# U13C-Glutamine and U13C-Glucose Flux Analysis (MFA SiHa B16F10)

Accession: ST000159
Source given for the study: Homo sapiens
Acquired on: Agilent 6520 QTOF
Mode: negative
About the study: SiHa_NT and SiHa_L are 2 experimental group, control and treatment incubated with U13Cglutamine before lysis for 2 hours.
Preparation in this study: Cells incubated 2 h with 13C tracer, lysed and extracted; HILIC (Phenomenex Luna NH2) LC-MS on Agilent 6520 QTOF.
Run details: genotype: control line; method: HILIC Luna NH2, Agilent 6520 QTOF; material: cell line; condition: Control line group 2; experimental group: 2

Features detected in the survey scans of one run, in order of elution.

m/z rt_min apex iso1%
291.054 13.72 1.9e3 -
318.091 13.72 1.7e3 -
316.997 13.72 1.3e3 -
211.074 13.72 1.1e3 -
379.955 13.73 3.5e3 -
212.032 13.73 1.6e3 -
469.019 13.73 1.2e3 -
279.007 13.73 1.1e3 -
433.293 13.73 1.1e3 -
314.985 13.75 1.1e3 -
185.090 13.77 2.4e3 -
176.928 13.77 1.8e3 -
180.952 13.77 1.2e3 -
227.101 13.78 2.2e3 -
270.936 13.80 2.8e3 -
208.067 13.80 1.2e3 -
291.099 13.80 1.2e3 -
232.064 13.80 1.1e3 -
193.054 13.83 1.6e3 -
246.899 13.83 1.5e3 -
263.006 13.83 1.2e3 -
502.979 13.85 1.4e3 -
154.061 13.85 1.2e3 -
286.973 13.87 1.3e3 -
164.967 13.88 2.8e3 -
285.048 13.88 1.6e3 -
255.026 13.88 1.2e3 -
357.026 13.90 2.8e3 -
263.069 13.90 1.7e3 -
568.955 13.90 1.2e3 -
167.080 13.92 2.9e3 -
462.990 13.92 1.8e3 -
267.097 13.92 1.1e3 -
164.963 13.93 2.9e3 -
397.019 13.93 2.1e3 -
247.047 13.93 1.7e3 -
158.950 13.93 1.6e3 -
140.939 13.93 1.2e3 -
185.092 13.95 3.1e3 -
440.860 13.95 1.8e3 -
